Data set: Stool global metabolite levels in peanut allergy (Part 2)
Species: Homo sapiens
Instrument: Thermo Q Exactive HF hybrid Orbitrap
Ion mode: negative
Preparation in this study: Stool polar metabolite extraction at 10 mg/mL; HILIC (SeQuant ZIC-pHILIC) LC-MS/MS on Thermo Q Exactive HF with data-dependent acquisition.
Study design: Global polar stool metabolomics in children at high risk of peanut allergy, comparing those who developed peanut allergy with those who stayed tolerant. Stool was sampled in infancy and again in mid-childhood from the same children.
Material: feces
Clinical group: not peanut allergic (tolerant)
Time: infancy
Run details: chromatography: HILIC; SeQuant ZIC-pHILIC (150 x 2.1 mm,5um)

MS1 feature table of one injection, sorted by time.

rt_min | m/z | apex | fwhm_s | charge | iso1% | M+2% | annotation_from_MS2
0.08 | 174.9853 | 6.5e5 | 9 | - | - | - |
0.08 | 89.0385 | 6.2e5 | 7 | - | - | - |
0.11 | 91.0026 | 4.2e6 | 13 | - | - | - |
0.11 | 89.0086 | 5.3e5 | 9 | - | - | - |
0.13 | 130.0864 | 6.8e6 | 7 | 1 | 3 | - |
0.13 | 116.0707 | 4.5e6 | 7 | 1 | 2 | - |
0.13 | 176.0711 | 3.8e6 | 4 | 1 | 4 | - |
0.13 | 88.0394 | 3.7e6 | 9 | 1 | 1 | - |
0.13 | 111.0190 | 3.4e6 | 10 | 1 | 1 | - |
0.13 | 101.0234 | 2.3e6 | 8 | 1 | 1 | - |
0.13 | 121.0285 | 2.2e6 | 9 | - | - | - |
0.13 | 125.0348 | 8.9e5 | 9 | 1 | 5 | 8 |
0.13 | 161.0450 | 8.7e5 | 7 | 1 | 4 | - |
0.13 | 96.9688 | 5.2e5 | 9 | - | - | - |
0.13 | 116.9277 | 4.2e5 | 4 | - | - | - |
0.13 | 128.0347 | 4.0e5 | 5 | - | - | - |
0.13 | 98.0238 | 3.9e5 | 9 | - | - | - |
0.15 | 84.0081 | 1.6e6 | 10 | 1 | 1 | - |
0.15 | 87.0441 | 1.6e6 | 10 | - | - | - |
0.15 | 101.0598 | 1.5e6 | 10 | 1 | 2 | - |
0.15 | 114.0551 | 8.8e5 | 9 | 1 | 2 | - |
0.15 | 73.0284 | 6.3e5 | 10 | - | - | - |
0.15 | 157.1227 | 6.3e5 | 31 | 1 | 7 | - |
0.15 | 143.1071 | 5.2e5 | 17 | 1 | 6 | - |
0.15 | 255.2327 | 4.7e5 | 9 | 1 | 17 | - |
0.20 | 102.0551 | 4.8e5 | 15 | - | - | - |
0.42 | 233.1658 | 1.3e6 | 158 | 1 | 10 | - |
0.55 | 93.0335 | 4.3e5 | 157 | 1 | 3 | - |
0.58 | 219.1752 | 1.3e6 | 156 | - | - | - |
1.95 | 146.9651 | 6.6e5 | 143 | - | - | - |
2.33 | 166.0537 | 5.7e5 | 141 | - | - | - |
2.33 | 188.9389 | 5.0e5 | 134 | - | - | - |
2.35 | 144.9746 | 7.6e5 | 146 | - | - | - |
2.39 | 94.9795 | 1.6e6 | 168 | - | - | - |
2.42 | 91.0210 | 2.4e6 | 183 | 1 | 2 | - |
2.48 | 100.9846 | 1.1e6 | 153 | 1 | 1 | - |
2.73 | 280.1246 | 1.7e6 | 15 | 2 | 21 | - |
2.79 | 339.2000 | 5.9e5 | 12 | 1 | 15 | - |
2.81 | 311.1689 | 6.6e6 | 13 | 1 | 11 | 2 | C17H27O3S-
2.81 | 297.1532 | 4.4e6 | 12 | 1 | 11 | 3 |
2.81 | 325.1845 | 2.9e6 | 12 | 1 | 15 | 3 | C18H29O3S-
2.81 | 395.1898 | 1.9e6 | 12 | 1 | 16 | 3 |
2.81 | 277.1463 | 1.7e6 | 16 | 2 | 20 | - |
2.81 | 288.1221 | 6.6e5 | 15 | 2 | 18 | - |
2.81 | 308.1377 | 5.7e5 | 15 | 2 | 33 | - |
2.84 | 294.1041 | 5.9e6 | 15 | 2 | 24 | - |
2.84 | 241.1174 | 4.7e6 | 15 | 2 | 22 | - |
2.84 | 248.1253 | 2.1e6 | 15 | 2 | 21 | - |
2.84 | 302.1011 | 1.9e6 | 18 | 2 | 24 | - |
2.84 | 295.1116 | 6.7e5 | 16 | 2 | 28 | - |
2.84 | 497.2946 | 5.1e5 | 17 | 1 | 25 | - |
2.87 | 279.2332 | 3.8e6 | 16 | 1 | 11 | - |
2.87 | 281.2488 | 3.4e6 | 14 | 1 | 11 | - |
2.87 | 513.2891 | 1.9e6 | 18 | 1 | 26 | - |
2.87 | 397.2055 | 5.2e5 | 14 | 1 | 25 | - |
2.89 | 411.1850 | 4.3e6 | 14 | 1 | 18 | 3 |
2.93 | 299.2593 | 3.2e6 | 14 | 1 | 13 | - |
2.93 | 297.2435 | 1.8e6 | 16 | 1 | 14 | - |
2.93 | 256.1227 | 8.4e5 | 17 | 2 | 22 | - |
2.93 | 363.1924 | 5.3e5 | 15 | 1 | 19 | - |
2.96 | 295.2280 | 6.0e6 | 14 | 1 | 11 | - |
2.96 | 257.1759 | 3.2e6 | 11 | 1 | 10 | - |
2.96 | 515.3048 | 2.5e6 | 17 | 1 | 25 | 3 |
2.96 | 266.1399 | 1.3e6 | 10 | 1 | 10 | 9 |
2.96 | 227.2014 | 1.3e6 | 14 | 1 | 13 | - |
2.96 | 240.1275 | 9.9e5 | 15 | 2 | 25 | - |
2.96 | 347.2225 | 5.8e5 | 17 | 1 | 26 | - |
2.96 | 199.1198 | 5.2e5 | 14 | - | - | - |
2.96 | 247.1355 | 5.2e5 | 16 | 2 | 37 | - |
2.96 | 296.1194 | 4.5e5 | 17 | 2 | 30 | - |
2.96 | 254.1887 | 4.3e5 | 20 | - | - | - |
2.99 | 199.1700 | 5.8e7 | 14 | 1 | 13 | - |
2.99 | 239.1199 | 2.0e6 | 17 | 2 | 24 | - |
2.99 | 413.2003 | 1.9e6 | 15 | 1 | 19 | 4 |
2.99 | 238.0773 | 1.5e6 | 14 | 2 | 17 | - |
2.99 | 299.2016 | 9.5e5 | 15 | 1 | 20 | - |
2.99 | 311.2227 | 7.0e5 | 15 | 1 | 17 | - |
2.99 | 529.2839 | 6.7e5 | 17 | 1 | 30 | - |
2.99 | 285.1437 | 6.6e5 | 17 | 2 | 27 | - |
2.99 | 249.1149 | 5.2e5 | 13 | 2 | 23 | - |
2.99 | 297.1273 | 5.2e5 | 19 | 2 | 22 | - |
2.99 | 271.2279 | 4.2e5 | 15 | 1 | 19 | - |
2.99 | 383.1534 | 4.1e5 | 15 | 1 | 25 | - |
3.02 | 226.1120 | 2.6e7 | 18 | 2 | 26 | - |
3.02 | 313.2385 | 2.1e6 | 14 | 1 | 13 | - | C18H34O4 [M-H]-
3.02 | 385.1690 | 1.8e6 | 14 | 1 | 20 | - |
3.02 | 315.2540 | 1.8e6 | 12 | 1 | 17 | - |
3.02 | 239.1651 | 1.7e6 | 18 | 2 | 19 | - |
3.02 | 240.1729 | 1.1e6 | 19 | 2 | 26 | - |
3.02 | 254.1252 | 1.0e6 | 18 | 2 | 27 | - |
3.02 | 453.2316 | 9.9e5 | 16 | 1 | 20 | - |
3.02 | 274.1410 | 8.5e5 | 18 | 2 | 40 | - |
3.02 | 253.1808 | 6.6e5 | 21 | 2 | 32 | - |
3.02 | 227.1098 | 6.2e5 | 16 | - | - | - |
3.02 | 275.1941 | 6.1e5 | 20 | 2 | 30 | - |
3.02 | 266.1888 | 5.4e5 | 17 | 2 | 41 | - |
3.02 | 185.1543 | 5.4e5 | 12 | - | - | - |
3.02 | 232.1119 | 5.2e5 | 16 | 2 | 27 | - |
3.06 | 171.1384 | 1.8e7 | 14 | 1 | 8 | - |
3.06 | 213.0859 | 1.5e7 | 14 | 2 | 20 | - |
